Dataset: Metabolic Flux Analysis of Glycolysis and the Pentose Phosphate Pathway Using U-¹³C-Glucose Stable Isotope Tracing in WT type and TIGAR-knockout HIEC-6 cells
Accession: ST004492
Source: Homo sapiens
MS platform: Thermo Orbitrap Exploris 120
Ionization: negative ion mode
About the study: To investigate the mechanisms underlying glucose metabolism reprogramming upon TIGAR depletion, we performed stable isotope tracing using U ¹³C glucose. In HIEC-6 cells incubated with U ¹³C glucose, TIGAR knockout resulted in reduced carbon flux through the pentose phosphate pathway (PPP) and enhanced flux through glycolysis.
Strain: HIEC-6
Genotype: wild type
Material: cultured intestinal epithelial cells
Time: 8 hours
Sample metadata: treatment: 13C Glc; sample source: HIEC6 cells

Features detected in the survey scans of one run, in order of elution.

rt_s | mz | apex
2 | 168.9894 | 5.9e5
2 | 73.0295 | 2.8e5
2 | 136.8917 | 1.1e6
2 | 141.0169 | 1.1e6
3 | 92.9280 | 2.9e5
3 | 168.9894 | 5.5e5
3 | 146.9660 | 5.4e5
3 | 159.9392 | 4.8e5
3 | 99.9257 | 2.2e5
4 | 141.0169 | 1.0e6
5 | 190.8592 | 2.1e5
5 | 99.9257 | 2.2e5
5 | 142.9249 | 3.5e5
5 | 73.0295 | 2.8e5
6 | 159.9392 | 4.9e5
6 | 146.9660 | 5.1e5
6 | 168.9893 | 5.6e5
7 | 190.8593 | 2.3e5
7 | 118.9269 | 2.7e5
8 | 141.0169 | 1.1e6
8 | 114.9493 | 2.5e5
8 | 92.9280 | 3.0e5
8 | 146.9660 | 5.3e5
8 | 159.9392 | 4.9e5
8 | 135.8949 | 4.0e5
8 | 114.9493 | 2.6e5
9 | 142.9249 | 3.4e5
10 | 118.9269 | 2.7e5
10 | 168.9894 | 5.6e5
10 | 135.8948 | 4.4e5
10 | 132.9002 | 2.1e5
10 | 159.9392 | 5.1e5
10 | 114.9493 | 2.4e5
11 | 92.9280 | 3.2e5
11 | 141.0169 | 1.1e6
11 | 142.9249 | 3.1e5
11 | 154.9474 | 1.8e5
11 | 146.9660 | 5.3e5
12 | 119.9470 | 4.9e5
12 | 141.0170 | 1.0e6
13 | 159.9392 | 5.5e5
13 | 118.9269 | 2.6e5
13 | 168.9894 | 5.6e5
13 | 92.9280 | 3.2e5
14 | 159.9392 | 4.5e5
14 | 116.9725 | 2.4e5
14 | 144.8664 | 2.3e5
14 | 94.9251 | 2.2e5
14 | 114.9493 | 2.1e5
15 | 136.8917 | 1.0e6
15 | 154.9474 | 2.0e5
15 | 135.8948 | 3.8e5
15 | 114.9493 | 2.4e5
16 | 141.0169 | 1.1e6
16 | 159.9392 | 5.0e5
16 | 142.9249 | 3.2e5
16 | 99.9258 | 2.2e5
17 | 146.9660 | 5.6e5
17 | 119.9470 | 4.4e5
18 | 119.9470 | 4.5e5
18 | 73.0295 | 2.6e5
18 | 168.9893 | 5.1e5
18 | 92.9280 | 2.9e5
18 | 135.8948 | 4.0e5
18 | 142.9249 | 3.3e5
19 | 119.9470 | 4.4e5
19 | 167.8344 | 2.3e5
19 | 92.9280 | 3.0e5
20 | 159.9392 | 6.5e5
20 | 142.9249 | 4.9e5
20 | 141.0169 | 1.2e6
20 | 165.8373 | 1.0e6
20 | 407.2955 | 1.8e5
21 | 489.2775 | 1.0e6
21 | 555.2857 | 3.8e5
21 | 118.9269 | 3.5e5
21 | 573.2079 | 3.3e5
21 | 443.2474 | 3.3e5
21 | 433.1405 | 2.7e5
21 | 149.0096 | 2.3e5
21 | 242.1762 | 2.0e5
21 | 407.2475 | 1.6e5
21 | 160.9355 | 1.5e6
21 | 417.3222 | 1.2e6
21 | 848.5347 | 8.1e5
21 | 388.1554 | 7.4e5
21 | 91.0221 | 4.6e5
21 | 205.1598 | 4.6e5
21 | 841.5023 | 3.6e5
21 | 860.5345 | 3.5e5
21 | 343.1703 | 3.4e5
21 | 146.8634 | 3.0e5
21 | 465.3044 | 1.7e5
21 | 454.1947 | 1.6e5
21 | 117.9287 | 1.6e6
21 | 389.2909 | 1.1e6
21 | 867.5180 | 8.9e5
21 | 135.8948 | 8.8e5
21 | 410.2216 | 7.4e5
21 | 434.2660 | 7.0e5
21 | 277.1661 | 6.6e5
21 | 839.4863 | 4.5e5
21 | 132.9002 | 4.1e5
21 | 99.9258 | 3.5e5
21 | 842.5060 | 3.2e5
21 | 817.5026 | 2.8e5
21 | 192.8563 | 2.5e5
21 | 375.2419 | 2.2e5
21 | 186.1136 | 2.1e5
21 | 194.9058 | 1.6e6
21 | 165.8373 | 1.6e6
21 | 163.8403 | 1.5e6
21 | 457.2263 | 1.1e6
21 | 311.2956 | 9.5e5
21 | 819.5183 | 8.9e5
21 | 301.1661 | 7.0e5
21 | 250.1449 | 5.9e5
21 | 455.1913 | 5.0e5
21 | 144.8664 | 4.6e5
21 | 167.8344 | 4.6e5
21 | 513.1222 | 4.5e5
21 | 413.1972 | 4.0e5
21 | 190.8593 | 3.5e5
21 | 137.8919 | 3.4e5
21 | 233.1546 | 3.3e5
21 | 483.2225 | 2.4e5
21 | 793.5021 | 2.2e5
21 | 157.1234 | 2.2e5
21 | 390.2399 | 2.0e5
21 | 367.2311 | 1.6e5
21 | 404.1501 | 1.6e5
22 | 697.4686 | 7.4e5
22 | 297.2800 | 4.3e5
22 | 613.5413 | 3.5e5
22 | 161.9136 | 3.3e5
22 | 449.1737 | 2.8e5
22 | 381.2411 | 2.8e5
22 | 341.2229 | 2.3e5
22 | 465.2890 | 2.2e5
22 | 507.2880 | 2.1e5
22 | 656.5007 | 2.1e5
22 | 355.2643 | 1.9e5
22 | 293.1798 | 1.2e6
22 | 211.1340 | 7.7e5
22 | 363.2517 | 5.5e5
22 | 460.2238 | 4.8e5
22 | 297.0471 | 3.9e5
22 | 589.5176 | 3.7e5
22 | 447.2703 | 3.1e5
22 | 307.2643 | 2.8e5
22 | 240.0593 | 2.6e5
22 | 585.5097 | 2.6e5
22 | 323.1899 | 2.3e5
22 | 431.2204 | 2.3e5
22 | 475.2620 | 2.3e5
22 | 331.2642 | 2.0e5
22 | 381.2316 | 2.0e5
22 | 317.1395 | 1.8e5
22 | 323.2569 | 1.7e5
22 | 368.2418 | 1.7e5
22 | 367.2159 | 1.6e5
22 | 239.0597 | 1.2e6
22 | 341.2698 | 1.1e6
22 | 353.2004 | 5.8e5
22 | 309.2800 | 5.1e5
22 | 892.6066 | 4.1e5
22 | 383.1895 | 3.5e5
22 | 295.2642 | 3.3e5
22 | 397.2265 | 3.2e5
22 | 373.0452 | 3.2e5
22 | 70.8164 | 2.8e5
22 | 489.3254 | 2.2e5
22 | 587.5018 | 2.1e5
22 | 407.1873 | 2.0e5
22 | 154.0636 | 1.7e5
23 | 866.5917 | 1.6e6
23 | 561.4864 | 9.9e5
23 | 224.0280 | 9.2e5
23 | 669.4372 | 9.0e5
23 | 395.2439 | 7.0e5
23 | 838.5602 | 6.5e5
23 | 450.3589 | 6.2e5
23 | 814.5604 | 4.9e5
23 | 824.5813 | 2.8e5
23 | 538.4113 | 1.8e5
23 | 340.2100 | 1.7e5
23 | 167.1442 | 1.7e5
23 | 279.1636 | 1.5e6
23 | 155.0270 | 1.5e6
23 | 844.6077 | 1.5e6
23 | 305.2486 | 1.2e6
23 | 309.1744 | 1.0e6
23 | 289.0871 | 6.5e5
23 | 114.9493 | 4.6e5
23 | 804.5762 | 4.1e5
23 | 118.9269 | 3.1e5
23 | 461.2939 | 2.4e5
23 | 187.0975 | 2.4e5
23 | 606.8094 | 2.1e5
23 | 267.2330 | 1.7e6
23 | 840.5761 | 1.6e6
23 | 533.4551 | 1.3e6
23 | 864.5760 | 9.3e5
23 | 842.5922 | 8.6e5
23 | 254.2206 | 8.1e5
23 | 299.2016 | 6.0e5
23 | 431.1948 | 4.4e5
23 | 426.9678 | 4.2e5
23 | 355.1582 | 3.7e5
23 | 411.2391 | 3.3e5
23 | 850.5965 | 2.4e5
23 | 656.4434 | 2.4e5
23 | 447.2154 | 2.4e5
23 | 615.4580 | 2.2e5
23 | 489.2128 | 2.1e5
23 | 342.2729 | 2.0e5
23 | 646.5783 | 2.0e5
23 | 423.3310 | 1.9e5
23 | 254.9578 | 1.8e5
23 | 852.5746 | 1.7e5
23 | 463.2102 | 1.6e5
23 | 184.9843 | 1.2e6
23 | 201.0710 | 1.1e6
23 | 794.5333 | 4.5e5
23 | 200.0119 | 4.5e5
23 | 277.2173 | 4.4e5
23 | 171.1027 | 3.7e5
23 | 166.0509 | 3.2e5
23 | 802.5601 | 2.9e5
23 | 474.2337 | 2.5e5
23 | 158.0611 | 2.5e5
23 | 313.1916 | 2.5e5
23 | 247.1704 | 2.1e5
23 | 136.8931 | 1.7e5
23 | 255.5095 | 1.6e5
24 | 788.5448 | 6.9e5
24 | 768.5184 | 6.4e5
24 | 890.5911 | 3.1e5
24 | 323.1689 | 2.4e5
24 | 249.1496 | 1.3e6
24 | 165.0409 | 1.2e6
24 | 748.5281 | 7.6e5
24 | 432.1923 | 7.4e5
24 | 422.3275 | 6.8e5
24 | 313.1646 | 5.8e5
24 | 152.0353 | 5.8e5
24 | 722.5131 | 5.2e5
24 | 193.0870 | 4.9e5
24 | 764.5234 | 4.9e5
24 | 353.2099 | 4.7e5
24 | 820.5973 | 4.2e5
24 | 419.2391 | 4.0e5
24 | 370.2785 | 4.0e5
24 | 788.5234 | 3.7e5
24 | 748.5494 | 3.7e5
24 | 481.1634 | 3.4e5
24 | 762.5079 | 3.2e5
24 | 356.2630 | 2.9e5
24 | 357.1495 | 2.6e5
24 | 776.5446 | 2.5e5
24 | 846.6164 | 2.5e5
24 | 238.0721 | 2.4e5
24 | 746.5338 | 2.3e5
24 | 847.6190 | 2.2e5
24 | 580.2680 | 1.9e5
24 | 129.0557 | 1.9e5
24 | 325.2750 | 1.8e5
24 | 258.2432 | 1.7e5
24 | 321.2198 | 1.6e5
24 | 722.5342 | 9.6e5
24 | 556.2681 | 6.8e5
24 | 299.0264 | 6.4e5
24 | 283.1105 | 5.8e5
24 | 149.0096 | 5.8e5
24 | 149.0608 | 4.6e5
24 | 354.2471 | 4.5e5
24 | 746.5129 | 4.5e5
24 | 762.5289 | 4.5e5
24 | 796.5494 | 4.4e5
24 | 720.5184 | 4.1e5
24 | 147.0452 | 3.8e5
24 | 433.3324 | 3.6e5
24 | 830.5915 | 3.4e5
24 | 697.3918 | 3.4e5
24 | 298.1297 | 3.2e5
24 | 119.0170 | 2.0e5
24 | 852.6125 | 1.9e5
24 | 128.0354 | 1.6e5
24 | 342.2471 | 6.5e5
24 | 664.4348 | 6.5e5
24 | 365.1393 | 5.4e5
24 | 251.2016 | 3.3e5
24 | 249.1862 | 3.3e5
24 | 239.2017 | 2.9e5
24 | 323.2205 | 2.4e5
24 | 390.2682 | 2.2e5
24 | 388.2527 | 2.1e5
24 | 293.2123 | 1.9e5
24 | 534.2836 | 1.7e5
25 | 690.4504 | 1.0e6
25 | 225.1860 | 4.7e5
25 | 309.2047 | 4.3e5
25 | 73.0295 | 3.8e5
25 | 764.5441 | 3.5e5
25 | 445.1868 | 3.5e5
25 | 692.4663 | 2.8e5
25 | 273.1860 | 1.9e5
25 | 514.1958 | 1.9e5
25 | 339.1813 | 1.7e5
25 | 85.0295 | 1.6e5
25 | 213.1860 | 1.2e6
25 | 275.1688 | 4.2e5
25 | 328.2313 | 4.0e5
25 | 295.2279 | 3.9e5
25 | 298.2469 | 3.1e5
25 | 309.1531 | 1.8e5
25 | 195.1390 | 1.3e6
25 | 135.0452 | 1.1e6
25 | 299.2592 | 1.1e6
25 | 239.1289 | 7.2e5
25 | 85.0043 | 2.8e5
25 | 150.0019 | 2.7e5
26 | 269.2122 | 1.5e6
26 | 248.9733 | 4.8e5
26 | 144.0455 | 3.9e5
26 | 285.2435 | 3.1e5
26 | 151.0401 | 2.9e5
26 | 197.0204 | 2.9e5
26 | 121.0295 | 2.5e5
26 | 723.5175 | 2.5e5
26 | 287.1428 | 2.0e5
26 | 168.9894 | 6.9e5
26 | 708.4458 | 4.9e5
26 | 235.1704 | 4.4e5
26 | 207.1391 | 3.5e5
26 | 734.4613 | 2.9e5
26 | 277.1809 | 2.3e5
26 | 191.1805 | 2.2e5
26 | 720.4977 | 2.0e5
26 | 223.1340 | 1.9e5
26 | 281.1735 | 1.8e5
26 | 283.2279 | 1.7e5
26 | 224.0564 | 3.9e5
26 | 325.1574 | 2.0e5
26 | 736.4768 | 1.7e5
26 | 121.0295 | 1.4e6
26 | 255.1967 | 2.0e5
27 | 185.1547 | 1.2e6
27 | 271.2279 | 1.2e6
27 | 225.0720 | 5.6e5
27 | 631.3447 | 2.9e5
27 | 233.1547 | 2.8e5
27 | 311.2229 | 1.6e5
27 | 369.0564 | 4.7e5
27 | 197.1547 | 3.1e5
27 | 680.4142 | 1.8e5
27 | 761.5817 | 6.7e5
27 | 760.5691 | 2.7e5
27 | 654.3414 | 1.8e5
27 | 608.3570 | 2.8e5
28 | 230.9969 | 7.4e5
28 | 84.9907 | 4.6e5
28 | 733.5503 | 3.1e5
28 | 241.1809 | 1.7e5
28 | 353.0489 | 1.3e6
28 | 630.3413 | 7.5e5
28 | 163.8403 | 5.9e5
28 | 759.5657 | 5.4e5
28 | 277.1446 | 4.6e5
28 | 165.8373 | 4.6e5
28 | 273.1272 | 8.6e5
28 | 201.0227 | 3.2e5
28 | 582.3417 | 2.5e5
28 | 161.9357 | 2.2e5
28 | 87.0034 | 1.6e5
29 | 241.0731 | 4.9e5
29 | 236.0963 | 3.1e5
29 | 165.8373 | 4.8e5
29 | 93.0094 | 1.7e5
29 | 236.1054 | 9.5e5
29 | 162.9824 | 8.9e5
29 | 273.6289 | 2.3e5
29 | 393.1010 | 1.7e5
29 | 221.1547 | 6.3e5
29 | 556.3049 | 2.3e5
29 | 167.8344 | 1.7e5
30 | 309.1704 | 3.3e5
30 | 99.0087 | 3.0e5
30 | 160.9355 | 1.7e6
30 | 554.2893 | 1.2e6
30 | 553.2767 | 8.0e5
30 | 225.0076 | 6.7e5
30 | 159.9392 | 6.6e5
30 | 114.9341 | 5.0e5
30 | 168.9894 | 6.0e5
30 | 239.1262 | 3.6e5
30 | 98.9491 | 2.2e5
30 | 610.2762 | 3.3e5
30 | 472.2188 | 2.9e5
31 | 414.2133 | 1.1e6
